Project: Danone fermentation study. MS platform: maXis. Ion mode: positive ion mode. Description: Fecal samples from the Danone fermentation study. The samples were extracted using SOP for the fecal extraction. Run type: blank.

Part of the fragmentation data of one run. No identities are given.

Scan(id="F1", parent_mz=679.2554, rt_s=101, mzs=np.array([219.0544, 337.1038, 338.1053, 365.0840, 365.1352, 365.8320, 366.1396, 412.9475, 448.9486, 461.0042, 495.0555, 560.3010, 577.8660, 588.0527]), intensities=np.array([3, 69, 17, 10, 100, 4, 28, 3, 4, 3, 4, 3, 4, 3]))

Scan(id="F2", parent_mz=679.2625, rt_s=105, mzs=np.array([223.0992, 282.9150, 283.0154, 337.1034, 338.1049, 341.4220, 348.9953, 365.0074, 365.1346, 366.1404, 367.1391, 371.0815, 386.8827, 408.0430]), intensities=np.array([4, 3, 3, 45, 11, 3, 3, 3, 100, 17, 6, 3, 3, 3]))

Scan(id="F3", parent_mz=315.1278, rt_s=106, mzs=np.array([105.0326, 149.0591, 150.0634]), intensities=np.array([12, 100, 10]))

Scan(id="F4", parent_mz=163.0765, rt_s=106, mzs=np.array([77.0366, 81.0715, 91.0524, 105.0330, 114.9937, 139.9835, 143.9948, 156.0750, 163.0761]), intensities=np.array([4, 5, 7, 100, 8, 5, 4, 5, 71]))

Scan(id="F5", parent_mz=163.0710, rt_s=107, mzs=np.array([95.0495, 105.0326, 117.9813, 118.0599, 122.0590, 139.9804]), intensities=np.array([16, 100, 18, 15, 12, 41]))

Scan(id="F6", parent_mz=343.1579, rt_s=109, mzs=np.array([77.0409, 105.0082, 105.0329, 149.0580, 163.0760, 164.0743, 179.0033, 198.8916, 277.8655, 278.9902, 285.0275, 289.0617, 306.8473, 318.1066]), intensities=np.array([6, 2, 29, 12, 100, 3, 2, 3, 3, 3, 3, 4, 4, 3]))

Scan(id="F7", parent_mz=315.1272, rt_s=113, mzs=np.array([102.0906, 105.0325, 149.0593, 150.0621]), intensities=np.array([3, 11, 100, 11]))

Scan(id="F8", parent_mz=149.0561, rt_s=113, mzs=np.array([88.0197, 88.9539, 91.0523, 104.0097, 105.0322, 106.0300, 113.0623, 116.9625, 126.9871, 132.0011, 149.0595]), intensities=np.array([4, 2, 2, 2, 27, 2, 2, 2, 2, 2, 100]))

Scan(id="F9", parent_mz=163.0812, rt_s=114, mzs=np.array([105.0313, 107.0205, 119.0180, 134.9622]), intensities=np.array([100, 32, 17, 20]))

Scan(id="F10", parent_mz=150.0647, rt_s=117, mzs=np.array([84.9621, 105.0339, 106.0368, 122.0148, 133.0080, 133.0779]), intensities=np.array([8, 100, 13, 17, 7, 17]))

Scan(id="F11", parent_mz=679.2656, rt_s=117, mzs=np.array([105.0336, 321.1697, 337.1027, 338.1061, 365.1343, 366.1409, 367.1436, 428.3515, 430.8190, 591.9693]), intensities=np.array([2, 2, 50, 15, 100, 11, 3, 2, 2, 2]))

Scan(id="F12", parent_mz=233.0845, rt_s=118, mzs=np.array([84.9587, 105.0323, 145.0127, 163.9287, 172.9385, 184.0758, 197.0069, 198.0168, 207.0445, 209.0619, 209.9422, 211.9488, 215.0207, 218.0630]), intensities=np.array([24, 60, 18, 27, 24, 47, 58, 32, 34, 100, 27, 43, 72, 33]))

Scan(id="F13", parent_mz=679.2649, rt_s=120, mzs=np.array([337.0672, 337.1051, 338.1048, 365.0607, 365.1333, 366.1431, 367.1504, 390.8486, 442.4886, 460.7122, 482.3087, 594.3601, 615.8945, 638.3521]), intensities=np.array([7, 43, 8, 2, 100, 17, 5, 3, 2, 3, 3, 2, 2, 2]))

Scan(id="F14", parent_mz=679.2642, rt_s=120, mzs=np.array([243.0945, 337.1028, 339.1050, 365.1362, 366.1367, 367.1474, 389.1909, 391.0921, 439.2950, 520.9081, 579.7808, 611.9924, 631.2264, 637.3214]), intensities=np.array([3, 54, 3, 100, 17, 3, 2, 4, 3, 2, 3, 2, 3, 2]))

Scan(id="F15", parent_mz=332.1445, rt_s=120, mzs=np.array([105.0316, 136.9300, 149.0599, 150.0622, 151.0641, 208.0661, 233.0783, 247.0799, 283.0420, 289.2515, 291.8989, 315.1440, 328.8938, 330.1268]), intensities=np.array([12, 3, 100, 8, 4, 3, 2, 3, 3, 2, 3, 4, 5, 2]))

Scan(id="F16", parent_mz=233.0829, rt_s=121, mzs=np.array([105.0323, 164.0338, 173.0801, 199.1655, 200.0605, 209.0641, 215.0203, 218.0817, 220.8787, 221.0776, 227.9486]), intensities=np.array([100, 23, 23, 21, 35, 53, 59, 42, 25, 21, 20]))

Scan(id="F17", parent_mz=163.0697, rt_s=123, mzs=np.array([98.8620, 105.0333, 106.0376, 115.9141, 139.9813, 145.9740, 146.0074, 159.1240]), intensities=np.array([8, 100, 25, 6, 9, 5, 10, 8]))

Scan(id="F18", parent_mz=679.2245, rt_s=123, mzs=np.array([139.1170, 268.0567, 337.1029, 338.1041, 339.1043, 365.0089, 365.1361, 366.1404, 471.2645, 506.7102, 579.5818, 611.5876, 644.6465, 677.3338]), intensities=np.array([4, 2, 52, 12, 3, 3, 100, 22, 3, 3, 3, 3, 3, 4]))

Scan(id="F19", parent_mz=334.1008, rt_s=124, mzs=np.array([105.0327, 149.0591, 150.0631, 178.9983, 193.0030, 197.0082, 206.9846, 219.1814, 228.9814, 233.0704, 250.9787, 292.8681, 316.9243, 331.1351]), intensities=np.array([7, 100, 15, 4, 3, 6, 2, 3, 2, 3, 3, 3, 4, 5]))

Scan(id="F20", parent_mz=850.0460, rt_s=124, mzs=np.array([239.9476, 253.9835, 297.9485, 389.9681, 422.8331, 551.1509, 577.0170, 675.9882, 702.8410, 705.2845, 807.9001, 807.9977, 809.0106, 850.0519]), intensities=np.array([7, 9, 10, 9, 9, 8, 8, 14, 6, 7, 8, 100, 15, 17]))

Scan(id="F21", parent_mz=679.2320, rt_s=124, mzs=np.array([243.0958, 282.8713, 299.0399, 337.0670, 337.1036, 338.0993, 365.1323, 366.0773, 366.1416, 367.1104, 367.1447, 421.0618, 498.8867, 579.9142]), intensities=np.array([3, 4, 2, 5, 62, 10, 100, 3, 19, 3, 3, 3, 3, 5]))

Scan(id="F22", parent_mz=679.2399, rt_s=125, mzs=np.array([197.0131, 337.1042, 338.1041, 350.9009, 365.1353, 366.1373, 371.0445, 389.1044, 401.0116, 498.9014, 541.4607, 563.9283, 611.0674, 637.5064]), intensities=np.array([3, 63, 12, 4, 100, 23, 3, 3, 3, 4, 4, 5, 3, 4]))

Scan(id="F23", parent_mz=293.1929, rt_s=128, mzs=np.array([102.0902, 123.1178, 160.9931, 193.1392, 194.1422, 202.1057, 202.9445, 215.0219, 222.0172, 233.0757, 266.9333, 284.1853, 285.0623, 293.1920]), intensities=np.array([16, 13, 12, 100, 15, 46, 13, 14, 9, 13, 12, 12, 11, 79]))

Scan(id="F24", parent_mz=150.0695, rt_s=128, mzs=np.array([95.0521, 105.0328, 106.0443, 107.0682, 122.0135, 128.0266, 131.9758, 131.9999, 148.0359]), intensities=np.array([6, 100, 16, 8, 5, 10, 6, 7, 14]))

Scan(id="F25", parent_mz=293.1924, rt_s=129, mzs=np.array([103.0965, 123.1181, 145.0536, 154.9344, 175.1107, 177.1319, 193.1402, 202.1059, 215.0221, 230.9989, 248.9376, 252.9755, 287.0975, 293.1918]), intensities=np.array([11, 10, 11, 10, 7, 9, 23, 24, 21, 7, 7, 7, 7, 100]))

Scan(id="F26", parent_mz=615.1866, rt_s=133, mzs=np.array([115.0766, 226.0223, 301.0719, 302.0713, 337.1042, 338.0478, 338.1085, 409.8752, 434.4307, 439.9609]), intensities=np.array([3, 2, 12, 5, 100, 2, 27, 2, 2, 3]))

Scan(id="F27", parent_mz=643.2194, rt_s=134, mzs=np.array([149.0604, 244.0181, 301.0693, 315.1261, 332.9966, 345.8698, 365.1382, 366.1399, 450.0120, 487.5240, 504.0717, 591.8215, 596.2939, 620.0337]), intensities=np.array([33, 10, 10, 8, 8, 9, 100, 16, 7, 8, 9, 7, 9, 10]))

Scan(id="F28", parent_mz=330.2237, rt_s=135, mzs=np.array([112.0380, 130.1240, 149.0593, 179.0009, 192.8832, 202.0410, 206.9563, 261.0937, 262.9654, 279.0947, 281.0140, 307.8680, 318.8954, 320.8921]), intensities=np.array([3, 14, 100, 3, 3, 4, 3, 3, 3, 3, 3, 4, 4, 4]))

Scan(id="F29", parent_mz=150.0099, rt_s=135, mzs=np.array([81.0717, 89.0182, 95.0485, 105.0019, 105.0325, 106.0328, 117.0404, 134.0300, 150.0108]), intensities=np.array([22, 11, 10, 10, 82, 14, 12, 15, 100]))

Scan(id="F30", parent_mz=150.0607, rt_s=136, mzs=np.array([84.9610, 88.0223, 90.9772, 91.9649, 105.0340, 132.0010, 150.0603]), intensities=np.array([5, 8, 5, 6, 100, 6, 54]))

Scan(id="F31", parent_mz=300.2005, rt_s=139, mzs=np.array([124.1205, 143.0929, 159.0694, 193.1366, 194.1381, 200.1533, 202.1082, 206.1583, 210.0808, 216.1248, 239.9080, 250.1531, 291.0952, 300.2001]), intensities=np.array([12, 17, 16, 43, 10, 9, 22, 15, 12, 15, 12, 23, 9, 100]))

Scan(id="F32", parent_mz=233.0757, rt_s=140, mzs=np.array([77.0371, 112.0105, 170.0685, 178.0575, 181.0346, 197.0145, 201.0529, 208.9340, 209.1098, 209.9560, 215.0168, 216.1031, 218.0735, 233.0788]), intensities=np.array([3, 5, 5, 4, 3, 10, 5, 3, 5, 4, 3, 5, 4, 100]))

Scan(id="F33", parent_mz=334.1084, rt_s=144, mzs=np.array([89.0611, 105.0332, 133.0806, 149.0588, 150.0616, 179.0009, 202.1056, 215.0252, 216.0227, 219.0114, 277.0972, 293.1305, 313.2150]), intensities=np.array([2, 11, 2, 100, 7, 4, 2, 8, 3, 2, 2, 2, 2]))

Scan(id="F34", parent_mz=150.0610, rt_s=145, mzs=np.array([77.0315, 95.0494, 105.0328, 106.0380, 122.0157, 126.9746, 132.0137, 150.0628]), intensities=np.array([7, 10, 84, 20, 11, 7, 7, 100]))

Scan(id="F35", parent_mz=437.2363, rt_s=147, mzs=np.array([105.0329, 117.9971, 183.0580, 193.0842, 193.1370, 202.1056, 301.9587, 329.0999, 331.2095, 336.9240, 337.1010, 364.9518, 435.2829, 437.2406]), intensities=np.array([15, 8, 9, 11, 9, 12, 10, 9, 13, 12, 15, 8, 19, 100]))

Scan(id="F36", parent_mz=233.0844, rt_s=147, mzs=np.array([85.0635, 85.9555, 105.0364, 116.9990, 119.9766, 163.0711, 178.9955, 202.0115, 209.0647, 210.0623, 215.0237]), intensities=np.array([22, 34, 100, 22, 33, 36, 33, 40, 37, 36, 59]))

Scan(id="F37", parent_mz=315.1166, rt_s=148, mzs=np.array([105.0315, 149.0593, 150.0620]), intensities=np.array([11, 100, 10]))

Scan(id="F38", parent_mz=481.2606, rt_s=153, mzs=np.array([84.0806, 133.0876, 140.9843, 149.0598, 176.9340, 312.9557, 321.0955, 388.3376, 396.9156, 400.1276, 416.8662, 427.9888, 439.1401, 481.2589]), intensities=np.array([7, 6, 8, 10, 6, 9, 6, 9, 10, 7, 7, 12, 10, 100]))

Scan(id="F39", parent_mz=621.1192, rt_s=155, mzs=np.array([219.9039, 311.9487, 334.0980, 337.0462, 337.1080, 338.1123, 339.1175, 394.7486, 417.0729, 425.9942, 469.0726, 538.9644, 565.9717, 614.2355]), intensities=np.array([7, 10, 13, 7, 100, 25, 8, 9, 7, 7, 8, 11, 7, 9]))

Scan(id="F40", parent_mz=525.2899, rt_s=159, mzs=np.array([184.1695, 337.1068, 343.9854, 347.9694, 350.9135, 363.0017, 371.0361, 392.2099, 452.0009, 474.7665, 482.1705, 486.2404, 507.7764, 525.2930]), intensities=np.array([8, 15, 9, 11, 11, 11, 9, 10, 10, 9, 10, 11, 10, 100]))

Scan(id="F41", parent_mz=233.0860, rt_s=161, mzs=np.array([105.0313, 123.1081, 163.0714, 176.0763, 179.0025, 191.0246, 192.9338, 202.9474, 208.9533, 209.0607, 210.9521, 215.0279, 218.0748, 228.9507]), intensities=np.array([100, 24, 22, 15, 14, 14, 16, 13, 13, 33, 15, 33, 28, 16]))

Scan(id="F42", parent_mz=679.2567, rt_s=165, mzs=np.array([197.0211, 337.1035, 338.1071, 339.1151, 365.1360, 366.1376, 367.1387, 382.9096, 400.7998, 412.0038, 467.0063, 470.0647, 521.4735, 531.9645]), intensities=np.array([3, 54, 12, 11, 100, 34, 5, 3, 4, 3, 3, 3, 4, 4]))

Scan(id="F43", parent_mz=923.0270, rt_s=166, mzs=np.array([245.9365, 246.9222, 247.9322, 256.9653, 319.9350, 321.9286, 453.9485, 565.9597, 657.9608, 677.9758, 678.9679, 789.9895, 790.9870, 923.0143]), intensities=np.array([9, 7, 14, 7, 7, 15, 11, 14, 7, 34, 7, 55, 8, 100]))

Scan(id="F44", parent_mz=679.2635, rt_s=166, mzs=np.array([81.9077, 186.0889, 269.0839, 285.0591, 334.1009, 337.1024, 338.1086, 356.9010, 365.0648, 365.1350, 366.1385, 367.1392, 370.9673, 532.1242]), intensities=np.array([3, 3, 3, 4, 3, 58, 18, 3, 5, 100, 21, 9, 3, 3]))

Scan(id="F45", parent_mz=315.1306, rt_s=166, mzs=np.array([105.0333, 149.0596, 150.0629]), intensities=np.array([12, 100, 10]))

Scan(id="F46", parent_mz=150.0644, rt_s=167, mzs=np.array([104.0080, 105.0328, 106.0361, 120.9408, 123.0311, 150.0616]), intensities=np.array([9, 100, 10, 7, 10, 70]))

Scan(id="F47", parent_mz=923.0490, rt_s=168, mzs=np.array([229.9206, 245.9421, 247.9324, 248.9168, 319.9329, 321.9300, 431.9413, 433.9415, 453.9490, 565.9646, 657.9695, 677.9767, 789.9905, 790.9861]), intensities=np.array([12, 12, 29, 10, 16, 28, 11, 13, 15, 41, 9, 64, 100, 21]))

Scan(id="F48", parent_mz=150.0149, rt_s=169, mzs=np.array([87.0325, 105.0319, 105.9728, 106.0366, 107.0374, 132.0031, 133.0890, 150.0111]), intensities=np.array([9, 100, 4, 13, 5, 4, 7, 5]))

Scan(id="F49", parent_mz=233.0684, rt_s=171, mzs=np.array([105.0326, 106.0378, 145.0198, 161.9957, 188.9173, 194.9476, 199.0193, 207.0641, 209.0678, 211.9321, 215.0234, 221.0758, 224.0746, 228.9364]), intensities=np.array([100, 33, 21, 26, 30, 34, 29, 37, 29, 22, 89, 30, 24, 19]))

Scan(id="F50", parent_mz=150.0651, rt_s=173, mzs=np.array([84.0257, 105.0340, 110.0087, 122.0197, 148.0256, 150.0636]), intensities=np.array([5, 100, 10, 10, 9, 64]))

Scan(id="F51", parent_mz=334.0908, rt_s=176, mzs=np.array([90.8639, 105.0307, 123.1176, 140.9824, 149.0363, 149.0593, 150.0619, 182.9246, 203.1064, 247.9258, 250.8393, 260.0024, 295.0449, 312.9630]), intensities=np.array([5, 11, 4, 3, 8, 100, 20, 4, 3, 5, 3, 4, 4, 4]))

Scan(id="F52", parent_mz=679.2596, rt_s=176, mzs=np.array([163.0784, 223.0618, 243.1031, 337.1027, 338.1051, 338.7291, 352.8563, 365.1341, 366.0089, 366.1373, 367.1326, 387.0963, 448.8928, 637.5209]), intensities=np.array([8, 4, 4, 48, 15, 3, 4, 100, 4, 36, 9, 4, 4, 5]))

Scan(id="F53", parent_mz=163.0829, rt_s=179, mzs=np.array([84.9606, 105.0331, 106.0338, 137.0109]), intensities=np.array([11, 100, 18, 13]))

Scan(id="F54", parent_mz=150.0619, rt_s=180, mzs=np.array([85.0541, 105.0330, 106.0346, 116.9667, 141.9460, 150.0602]), intensities=np.array([5, 100, 7, 6, 6, 32]))

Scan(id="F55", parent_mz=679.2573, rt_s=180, mzs=np.array([95.0494, 158.9038, 160.9897, 199.8530, 247.0879, 337.0567, 337.1044, 338.1100, 360.9986, 365.1357, 366.1417, 367.1372, 544.9838, 630.5961]), intensities=np.array([3, 3, 4, 4, 3, 7, 71, 13, 4, 100, 28, 6, 3, 4]))

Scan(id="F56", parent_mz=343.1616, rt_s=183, mzs=np.array([105.0341, 150.9735, 163.0755, 164.0760, 192.9922, 203.1095, 229.0712, 238.9115, 267.0487, 269.0204, 269.0775, 277.1629, 281.0327, 283.0952]), intensities=np.array([39, 3, 100, 12, 3, 3, 3, 2, 3, 3, 3, 3, 4, 3]))

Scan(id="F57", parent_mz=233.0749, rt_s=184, mzs=np.array([100.9855, 105.0331, 150.9336, 150.9832, 151.0185, 162.9843, 163.0591, 208.9129, 209.0657, 215.0219, 224.0737, 224.0951, 231.1012, 233.0769]), intensities=np.array([3, 19, 3, 3, 4, 7, 5, 4, 14, 4, 4, 5, 4, 100]))

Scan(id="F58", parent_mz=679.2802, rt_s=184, mzs=np.array([291.3612, 337.0226, 337.1036, 338.1039, 338.8416, 339.1092, 365.0843, 365.1363, 366.1395, 367.1355, 400.9233, 463.8835, 472.9540, 487.0199]), intensities=np.array([3, 3, 52, 9, 2, 3, 5, 100, 17, 2, 2, 2, 3, 2]))

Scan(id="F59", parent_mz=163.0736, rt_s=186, mzs=np.array([77.0389, 102.0146, 104.9059, 105.0331, 106.0363, 120.0433, 139.9800, 147.0406, 163.0736]), intensities=np.array([7, 7, 4, 28, 6, 6, 10, 4, 100]))

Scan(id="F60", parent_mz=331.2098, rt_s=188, mzs=np.array([105.0336, 142.9938, 149.0601, 150.0444, 150.0661, 154.9834, 187.1120, 197.0158, 198.7793, 233.0703, 250.9899, 278.1703, 327.9161, 331.2108]), intensities=np.array([6, 2, 100, 3, 13, 2, 3, 3, 4, 2, 2, 5, 3, 30]))

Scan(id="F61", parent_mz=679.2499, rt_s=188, mzs=np.array([105.0325, 163.0740, 226.9573, 286.8282, 337.0509, 337.1057, 338.1156, 338.9688, 365.1340, 366.1396, 367.1461, 424.9769, 526.8160, 556.2044]), intensities=np.array([3, 7, 3, 3, 3, 65, 11, 4, 100, 20, 4, 4, 3, 4]))

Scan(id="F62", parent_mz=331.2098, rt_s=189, mzs=np.array([101.0590, 105.0331, 126.9487, 149.0587, 150.0486, 163.0799, 190.1195, 218.9076, 227.0002, 244.1233, 293.9836, 302.3714, 329.1951, 331.2070]), intensities=np.array([3, 4, 2, 100, 2, 2, 3, 2, 2, 2, 3, 3, 5, 56]))

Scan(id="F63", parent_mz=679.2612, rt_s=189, mzs=np.array([287.9239, 292.7408, 337.1033, 338.1081, 365.1370, 365.4145, 366.0677, 366.1361, 367.1461, 406.0273, 436.9310, 490.7922, 547.1113, 637.5186]), intensities=np.array([3, 4, 59, 9, 100, 3, 3, 22, 5, 3, 3, 3, 3, 4]))

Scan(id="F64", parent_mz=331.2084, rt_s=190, mzs=np.array([105.0320, 115.0437, 149.0590, 150.0616, 165.0692, 172.0060, 281.9368, 286.1441, 310.9378, 312.0034, 316.1252, 329.1926, 331.2088]), intensities=np.array([7, 3, 100, 11, 2, 2, 3, 2, 2, 3, 4, 6, 53]))

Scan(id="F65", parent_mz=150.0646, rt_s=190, mzs=np.array([80.9922, 84.9596, 95.0469, 104.0151, 105.0329, 106.0651, 127.9858, 132.0014, 140.0415, 145.9893, 150.0628]), intensities=np.array([6, 6, 16, 13, 100, 11, 12, 6, 8, 11, 56]))

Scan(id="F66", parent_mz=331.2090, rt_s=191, mzs=np.array([77.0080, 105.0335, 130.1367, 149.0593, 150.0608, 248.9579, 250.1558, 267.0548, 271.1174, 295.9045, 303.1451, 324.8586, 329.1995, 331.2087]), intensities=np.array([3, 7, 3, 100, 7, 2, 3, 3, 2, 2, 3, 2, 8, 56]))

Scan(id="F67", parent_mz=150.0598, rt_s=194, mzs=np.array([81.0684, 82.0113, 95.0469, 105.0342, 122.0177, 140.9835, 150.0637]), intensities=np.array([10, 9, 19, 100, 24, 11, 80]))

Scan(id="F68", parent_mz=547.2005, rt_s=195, mzs=np.array([85.1046, 105.0335, 130.9546, 233.0697, 236.1262, 337.0659, 337.1053, 338.1048, 339.1078, 373.8864, 432.9716, 451.0447, 515.9582, 537.0040]), intensities=np.array([7, 8, 8, 12, 7, 11, 100, 20, 13, 7, 7, 10, 6, 8]))

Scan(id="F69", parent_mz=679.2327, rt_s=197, mzs=np.array([105.0319, 336.0836, 337.0646, 337.1047, 338.1057, 339.1125, 351.0293, 365.0263, 365.0775, 365.1361, 366.1410, 367.1399, 443.0319, 585.0555]), intensities=np.array([3, 2, 4, 48, 9, 4, 3, 3, 3, 100, 23, 7, 2, 3]))

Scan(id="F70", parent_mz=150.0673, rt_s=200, mzs=np.array([105.0325, 126.9717, 138.9917]), intensities=np.array([100, 11, 10]))

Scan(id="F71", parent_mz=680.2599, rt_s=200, mzs=np.array([149.0624, 337.1051, 338.1085, 339.1727, 340.0726, 340.1156, 365.0724, 365.1360, 366.0951, 366.1376, 367.1415, 404.3078, 454.9640, 530.9974]), intensities=np.array([4, 62, 9, 3, 3, 3, 6, 100, 6, 13, 3, 3, 3, 3]))

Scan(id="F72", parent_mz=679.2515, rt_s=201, mzs=np.array([160.9943, 293.0346, 337.1044, 338.0753, 338.1095, 360.1417, 365.1369, 366.1386, 367.1465, 563.1292, 603.4540, 637.0512, 637.5463, 677.3429]), intensities=np.array([2, 3, 67, 3, 8, 3, 100, 22, 6, 2, 2, 2, 5, 2]))

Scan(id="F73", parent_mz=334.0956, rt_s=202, mzs=np.array([77.0400, 105.0345, 148.9951, 149.0589, 150.0619, 151.0957, 197.0114, 215.0173, 281.1276, 288.0219, 299.0179, 306.9245, 331.2203, 334.0995]), intensities=np.array([4, 7, 3, 100, 28, 4, 5, 4, 3, 3, 3, 4, 3, 25]))

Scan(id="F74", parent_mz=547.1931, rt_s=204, mzs=np.array([158.9274, 182.9552, 184.9467, 233.0760, 303.1721, 337.0696, 337.1070, 338.1111, 451.0437, 491.9209, 498.9769, 515.4888, 526.5049, 526.9901]), intensities=np.array([5, 5, 5, 16, 6, 11, 100, 11, 5, 5, 5, 5, 9, 18]))

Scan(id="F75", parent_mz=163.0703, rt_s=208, mzs=np.array([79.0234, 95.0091, 96.9973, 103.9445, 105.0322, 117.0713, 119.0014, 119.0438, 120.9900, 140.0550, 143.9564, 147.1187, 150.0690, 151.0831]), intensities=np.array([14, 17, 16, 10, 100, 13, 8, 14, 25, 11, 10, 17, 10, 17]))

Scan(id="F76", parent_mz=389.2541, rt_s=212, mzs=np.array([123.1158, 155.8849, 158.9742, 167.0696, 227.9853, 250.1360, 267.0490, 286.0685, 340.8198, 351.9121, 365.0490, 366.6966, 372.4455, 389.2544]), intensities=np.array([6, 6, 5, 5, 5, 5, 5, 6, 5, 5, 6, 9, 7, 100]))

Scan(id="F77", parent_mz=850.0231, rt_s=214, mzs=np.array([243.9406, 334.7413, 337.1024, 559.0812, 563.9661, 611.9398, 675.9829, 677.4027, 699.4578, 758.4171, 779.7979, 807.9971, 808.9984, 809.0522]), intensities=np.array([11, 13, 21, 10, 10, 10, 11, 10, 16, 10, 10, 100, 38, 9]))

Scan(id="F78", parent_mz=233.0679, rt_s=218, mzs=np.array([105.0343, 128.9490, 131.0798, 155.9984, 160.9890, 163.0739, 182.9960, 184.9317, 188.9049, 190.9637, 209.0585, 215.0230, 219.0255]), intensities=np.array([100, 45, 36, 23, 25, 35, 35, 51, 33, 36, 61, 81, 30]))

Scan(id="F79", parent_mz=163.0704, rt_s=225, mzs=np.array([101.0574, 105.0330, 140.0604, 148.0520, 151.0722, 158.9659]), intensities=np.array([20, 100, 22, 19, 21, 20]))

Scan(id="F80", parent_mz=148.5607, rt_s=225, mzs=np.array([88.9321, 105.0105, 105.0344, 105.1185]), intensities=np.array([12, 11, 100, 16]))

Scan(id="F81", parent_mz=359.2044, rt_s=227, mzs=np.array([102.0933, 105.0345, 149.0581, 163.0765, 164.0671, 193.0306, 201.0927, 258.0011, 261.1371, 274.9274, 304.8859, 312.8459, 325.3952, 359.1999]), intensities=np.array([7, 21, 7, 100, 12, 5, 9, 10, 6, 5, 8, 6, 10, 34]))

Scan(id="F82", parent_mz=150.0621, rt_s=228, mzs=np.array([77.0395, 80.9472, 87.8822, 105.0025, 105.0330, 107.0431, 128.0182, 131.9110, 131.9306, 141.9487, 150.0630]), intensities=np.array([9, 12, 15, 13, 100, 9, 11, 12, 9, 12, 97]))

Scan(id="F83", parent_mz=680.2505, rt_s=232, mzs=np.array([119.8594, 163.0704, 202.9473, 223.0558, 243.1044, 337.0504, 337.1031, 338.1044, 342.3692, 365.1366, 366.1414, 367.1378, 582.9382, 637.5398]), intensities=np.array([3, 5, 3, 3, 4, 4, 58, 12, 3, 100, 22, 4, 3, 4]))

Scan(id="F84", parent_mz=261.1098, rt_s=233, mzs=np.array([149.0244, 150.9969, 168.0164, 173.0946, 197.0166, 207.1325, 261.1086]), intensities=np.array([8, 7, 10, 6, 8, 5, 100]))

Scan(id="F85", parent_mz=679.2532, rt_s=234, mzs=np.array([248.7915, 337.1026, 337.3092, 338.1112, 339.1032, 365.1360, 366.1386, 368.8097, 465.5032, 483.5049, 487.1265, 512.2561, 597.0071, 636.6655]), intensities=np.array([5, 64, 3, 8, 2, 100, 35, 3, 2, 3, 2, 2, 3, 2]))

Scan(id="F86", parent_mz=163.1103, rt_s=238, mzs=np.array([95.0491, 105.0331, 106.0362, 107.0511, 117.9525, 135.0800, 137.1275, 160.0703]), intensities=np.array([8, 100, 12, 9, 7, 6, 12, 12]))

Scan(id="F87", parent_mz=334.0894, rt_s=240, mzs=np.array([85.0999, 105.0316, 149.0602, 150.0450, 150.0631, 216.0254, 238.8971, 260.9655, 265.8924, 288.0150, 297.0880, 308.8854, 330.8450, 334.0913]), intensities=np.array([2, 11, 100, 3, 5, 3, 2, 2, 2, 2, 2, 3, 2, 9]))

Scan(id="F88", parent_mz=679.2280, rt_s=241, mzs=np.array([136.9358, 218.0941, 337.0492, 337.1033, 338.1096, 365.1335, 366.1014, 366.1390, 367.1510, 558.1801, 626.9809, 637.0489, 637.5449]), intensities=np.array([2, 2, 3, 47, 7, 100, 2, 22, 2, 2, 3, 2, 2]))

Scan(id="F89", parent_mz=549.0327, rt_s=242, mzs=np.array([133.9722, 185.0067, 233.0764, 331.0352, 337.0558, 337.1059, 338.0730, 338.1095, 400.9474, 526.5132, 527.0058, 527.5119, 527.9902, 536.9933]), intensities=np.array([11, 9, 9, 8, 10, 100, 11, 17, 8, 7, 20, 8, 11, 16]))

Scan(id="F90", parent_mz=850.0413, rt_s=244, mzs=np.array([81.0341, 357.6722, 418.7707, 443.2031, 455.0369, 462.8939, 556.7791, 671.7527, 675.7222, 693.9852, 781.4359, 808.0013, 809.0078, 850.0446]), intensities=np.array([9, 8, 9, 9, 8, 10, 8, 9, 9, 10, 9, 100, 20, 41]))

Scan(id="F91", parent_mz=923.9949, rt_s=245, mzs=np.array([229.9186, 245.9365, 247.9328, 321.9272, 565.9642, 677.9771, 789.9917, 922.0106]), intensities=np.array([2, 2, 3, 3, 4, 7, 10, 100]))
